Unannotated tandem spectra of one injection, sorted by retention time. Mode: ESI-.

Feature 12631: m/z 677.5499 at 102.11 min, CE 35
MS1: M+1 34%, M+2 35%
# Peak m/z,height
199.1473,118
231.2817,146
271.2054,262
295.3376,84
301.2571,77
339.3039,103
343.1586,98
353.2830,204
379.3373,78
395.3620,104
424.3226,84
435.3903,75
485.4728,79
503.3073,136
525.2646,118
535.9146,89
539.5082,68
545.4780,78
557.8021,102
589.4633,145
591.2462,149
605.6960,245
609.7708,69
618.1503,173
619.3602,256
621.5491,87
625.4194,264
633.1944,167
635.0663,110
635.7104,325
641.3806,84
643.3896,541
651.6500,80
660.7004,356
661.7087,1000
665.4003,61

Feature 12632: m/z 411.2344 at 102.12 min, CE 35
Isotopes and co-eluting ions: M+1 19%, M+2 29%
# Peak m/z,height
185.1590,35
225.0832,32
281.3275,141
311.1563,48
323.1090,52
339.1884,622
343.3462,72
351.3793,49
353.3600,95
357.3645,260
365.2442,151
366.7207,109
367.4367,268
375.2802,130
391.4121,86
392.4491,939
393.4373,1000
395.2023,85
396.1315,68

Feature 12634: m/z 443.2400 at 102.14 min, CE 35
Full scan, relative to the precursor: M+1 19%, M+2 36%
# Peak m/z,height
179.0582,130
201.1684,64
211.1077,42
213.1045,54
237.1836,44
259.2672,88
293.1165,50
325.2784,47
334.3805,67
335.3550,110
339.2601,96
340.4038,59
351.0980,46
352.7844,54
353.4173,335
355.2233,153
361.4076,52
375.2487,42
376.2257,52
381.3607,68
383.3790,54
384.2133,169
387.4554,737
389.4457,143
395.3687,103
397.4272,268
398.3750,847
399.4366,484
401.4854,81
404.8902,57
406.0965,62
407.3833,1000
422.9689,45
424.2674,174
425.3462,479
427.4184,56

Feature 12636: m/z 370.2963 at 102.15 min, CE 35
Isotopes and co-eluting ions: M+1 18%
# Peak m/z,height
296.3417,100
308.3820,80
322.2805,101
340.3330,1000

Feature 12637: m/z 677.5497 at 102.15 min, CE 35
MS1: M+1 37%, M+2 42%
# Peak m/z,height
207.9224,95
225.1873,122
237.1427,148
300.6987,104
361.0808,120
394.4854,160
396.4670,118
410.3413,107
416.4008,102
419.4187,174
431.0677,204
460.7297,126
487.4703,190
502.7520,123
544.2857,121
558.3309,84
569.3459,426
573.3188,268
594.2313,154
597.4283,103
614.5320,325
615.7156,520
616.7903,297
618.6841,184
620.8557,88
631.9263,409
632.7079,229
634.5929,409
635.4793,249
642.1800,267
642.9102,131
644.2539,312
649.5478,92
659.6398,1000
660.3757,534
661.6171,251

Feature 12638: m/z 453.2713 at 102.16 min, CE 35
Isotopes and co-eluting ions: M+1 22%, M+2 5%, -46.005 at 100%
# Peak m/z,height
200.8262,54
407.3854,1000
408.3542,626
435.1764,144
436.3120,42

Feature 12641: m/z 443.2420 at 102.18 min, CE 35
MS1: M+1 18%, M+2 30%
# Peak m/z,height
171.2222,36
179.0018,116
188.8533,46
198.7715,66
251.1969,93
295.2217,60
299.2795,41
301.2032,103
311.1630,36
337.1872,229
354.2839,68
358.1960,72
359.1906,117
363.3821,126
367.2294,48
371.3499,53
375.3729,105
380.8128,51
382.3461,42
384.3438,186
386.3979,67
387.4321,982
389.3591,282
398.4509,1000
399.4461,992
400.4563,118
406.2015,171
407.4374,382
409.3944,56
411.4821,64
415.3202,68
416.2472,69
424.5127,230
425.3044,510
427.3740,102
428.1768,129

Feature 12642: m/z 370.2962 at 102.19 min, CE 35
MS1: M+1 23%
# Peak m/z,height
119.0832,48
175.1327,42
186.9819,42
201.0598,32
265.2950,207
282.2052,35
287.2881,41
301.2478,65
307.3256,36
309.3307,31
315.2878,31
322.3209,1000
326.2518,65
329.2548,30
343.3192,37
350.8249,36
352.4070,58
353.3802,297
355.2896,435

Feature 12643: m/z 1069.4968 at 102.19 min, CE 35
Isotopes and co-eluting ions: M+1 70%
# Peak m/z,height
519.4134,38
533.2985,34
681.2697,77
875.3905,1000

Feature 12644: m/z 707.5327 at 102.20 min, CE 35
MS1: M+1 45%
# Peak m/z,height
279.1169,47
297.2267,95
299.3070,1000
379.1638,100
420.1528,32
427.2789,30
513.7438,31
579.0643,57
589.8567,38
605.5550,61
635.7730,41
644.6290,99
645.6177,51
646.9781,49
649.2946,38
653.5972,134
661.0225,34
661.6897,71
663.0145,77
663.8368,81
670.6368,50
671.4480,40
673.8414,84
688.9660,209
689.6601,364
691.7860,43

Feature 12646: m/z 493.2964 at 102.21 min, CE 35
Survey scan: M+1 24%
# Peak m/z,height
233.1945,78
356.2237,296
357.3397,185
383.3343,1000
384.4604,100
449.4279,70
455.2844,32
456.3197,38
457.2433,87
475.3970,242
476.4210,76

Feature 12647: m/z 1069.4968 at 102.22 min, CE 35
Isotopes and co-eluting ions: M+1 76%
# Peak m/z,height
519.3461,39
681.4818,87
870.7852,31
875.3499,1000
875.9546,37

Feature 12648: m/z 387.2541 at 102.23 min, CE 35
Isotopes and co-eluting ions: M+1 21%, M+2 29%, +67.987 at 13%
# Peak m/z,height
147.9427,70
294.3273,60
338.3029,390
343.2972,1000
371.3256,320
372.3770,59

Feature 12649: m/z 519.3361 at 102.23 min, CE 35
# Peak m/z,height
265.0848,146
266.1339,35
395.3253,38
475.3890,318
476.4210,124
501.4111,1000
502.5095,432
503.4529,418
504.4255,153

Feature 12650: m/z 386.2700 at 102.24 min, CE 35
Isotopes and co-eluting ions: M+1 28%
# Peak m/z,height
147.9338,174
338.3835,1000
342.3136,32
369.3417,30
371.4096,671

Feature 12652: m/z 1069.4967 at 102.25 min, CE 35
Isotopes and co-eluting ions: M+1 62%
# Peak m/z,height
519.4155,50
681.3998,119
751.6298,33
788.7322,40
875.4067,1000
1051.0564,51

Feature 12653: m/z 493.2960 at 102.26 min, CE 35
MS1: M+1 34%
# Peak m/z,height
233.0602,97
356.2613,345
357.2978,180
383.3532,1000
384.3343,132
449.2796,113
457.2447,50
475.3651,281
476.3978,76

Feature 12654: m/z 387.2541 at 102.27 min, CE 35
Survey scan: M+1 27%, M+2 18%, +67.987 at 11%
# Peak m/z,height
147.9607,39
338.2606,201
339.3352,53
343.3135,1000
371.3207,227
372.4241,57

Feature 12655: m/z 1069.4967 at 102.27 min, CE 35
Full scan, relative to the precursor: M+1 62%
# Peak m/z,height
355.1809,80
519.5190,98
520.2721,74
533.3087,31
681.2969,166
682.5231,66
711.1793,63
712.4609,54
744.6592,39
751.1470,70
766.6146,54
772.8313,43
789.7534,86
803.6130,101
875.3948,646
876.5031,1000
887.0349,56
900.0392,64
913.8218,41
921.9701,87
965.1788,71
984.5447,33
990.3149,90
999.9985,50
1025.1289,70
1026.9163,40
1036.9133,46

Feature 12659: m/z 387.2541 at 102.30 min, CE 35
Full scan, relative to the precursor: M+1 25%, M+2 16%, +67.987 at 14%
# Peak m/z,height
338.3981,117
343.3271,1000
371.3380,250

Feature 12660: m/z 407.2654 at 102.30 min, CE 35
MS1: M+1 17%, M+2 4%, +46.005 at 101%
# Peak m/z,height
389.4025,1000
390.3607,385

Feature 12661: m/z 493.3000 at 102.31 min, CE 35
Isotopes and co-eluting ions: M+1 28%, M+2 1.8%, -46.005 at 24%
# Peak m/z,height
233.0956,125
356.1989,362
357.2469,292
383.3209,1000
384.3707,85
449.4798,102
455.2240,35
457.2410,89
474.6882,51
475.4066,355
476.4705,82

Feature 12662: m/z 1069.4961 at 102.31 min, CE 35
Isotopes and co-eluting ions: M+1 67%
# Peak m/z,height
358.1841,49
509.2414,52
518.5923,78
649.7767,82
673.2120,55
681.2731,275
682.2760,94
713.5675,75
714.5008,68
752.6893,86
768.5778,36
788.6219,35
789.3620,97
790.6415,159
792.8102,62
857.4390,61
867.3943,131
875.5424,968
876.6227,1000
883.7241,51
899.7751,70
902.0802,59
928.9977,41
986.1218,46
1011.5175,102
1023.6450,195
1024.8324,119
1026.9064,62
1032.6096,38
1051.6863,375
1052.5405,51
1053.8892,82

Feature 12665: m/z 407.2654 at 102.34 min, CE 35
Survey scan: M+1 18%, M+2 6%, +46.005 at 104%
# Peak m/z,height
389.3843,1000
390.3355,477

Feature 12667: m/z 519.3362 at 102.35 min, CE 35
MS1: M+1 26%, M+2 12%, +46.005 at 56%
# Peak m/z,height
265.1559,117
266.1041,35
475.3736,385
476.4149,125
477.5120,31
501.4157,1000
502.4148,325
503.4438,371
504.5215,162

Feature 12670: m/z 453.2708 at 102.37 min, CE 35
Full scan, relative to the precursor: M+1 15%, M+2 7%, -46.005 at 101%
# Peak m/z,height
407.3326,1000
435.2153,38

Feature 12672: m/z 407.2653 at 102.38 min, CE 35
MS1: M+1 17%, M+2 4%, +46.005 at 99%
# Peak m/z,height
389.4174,1000
390.3637,323

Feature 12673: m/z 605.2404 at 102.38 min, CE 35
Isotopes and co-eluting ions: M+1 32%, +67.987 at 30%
# Peak m/z,height
529.2874,1000
573.1297,265

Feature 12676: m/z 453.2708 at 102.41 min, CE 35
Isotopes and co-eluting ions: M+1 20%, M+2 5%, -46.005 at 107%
# Peak m/z,height
407.3354,1000
435.2046,45

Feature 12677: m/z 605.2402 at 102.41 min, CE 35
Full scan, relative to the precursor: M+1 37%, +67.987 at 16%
# Peak m/z,height
529.3170,1000
573.1161,276

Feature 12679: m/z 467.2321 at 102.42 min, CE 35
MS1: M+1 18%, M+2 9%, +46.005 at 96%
# Peak m/z,height
399.3151,36
448.6981,159
449.3427,1000
450.2997,332
451.3026,53

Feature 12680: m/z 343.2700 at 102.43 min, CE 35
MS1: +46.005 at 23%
# Peak m/z,height
237.1634,237
307.2976,32
311.2998,258
325.2411,1000
327.3855,64

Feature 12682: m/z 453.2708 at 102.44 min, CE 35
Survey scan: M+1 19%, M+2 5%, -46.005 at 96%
# Peak m/z,height
407.3651,1000
435.1737,43

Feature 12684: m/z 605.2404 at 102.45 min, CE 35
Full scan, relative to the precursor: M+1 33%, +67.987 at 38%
# Peak m/z,height
529.3240,1000
573.1367,275

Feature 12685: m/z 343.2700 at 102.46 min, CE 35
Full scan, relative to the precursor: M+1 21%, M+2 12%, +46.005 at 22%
# Peak m/z,height
299.1606,40
311.3275,256
325.2960,1000
327.2295,96

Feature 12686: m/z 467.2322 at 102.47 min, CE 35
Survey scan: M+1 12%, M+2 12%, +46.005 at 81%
# Peak m/z,height
449.2443,1000
450.3186,247
451.3100,53

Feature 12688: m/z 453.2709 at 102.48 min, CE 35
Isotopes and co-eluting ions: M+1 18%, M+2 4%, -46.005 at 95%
# Peak m/z,height
407.3163,1000
408.3327,302
435.1161,75

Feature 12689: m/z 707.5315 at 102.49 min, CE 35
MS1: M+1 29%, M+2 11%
# Peak m/z,height
299.2979,1000
376.9952,31
541.4818,33
551.0225,40
644.6778,48
645.6650,41
653.3287,43
661.5144,75
663.0256,52
671.2073,89
688.7694,118
689.7086,330

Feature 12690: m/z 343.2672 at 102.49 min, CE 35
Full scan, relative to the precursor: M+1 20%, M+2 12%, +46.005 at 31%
# Peak m/z,height
311.2833,316
325.2438,1000
327.1600,53

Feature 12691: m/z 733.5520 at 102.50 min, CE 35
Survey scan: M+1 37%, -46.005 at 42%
# Peak m/z,height
449.2847,38
479.3784,33
481.2687,1000
482.4543,51
675.7264,34
714.8329,57
715.7634,68

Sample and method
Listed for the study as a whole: food metagenome, blank sample
Acquired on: LTQ-FT (Thermo Fisher Scientific)
Sample: food: Pork sausage Vienna; organism: food metagenome
Project: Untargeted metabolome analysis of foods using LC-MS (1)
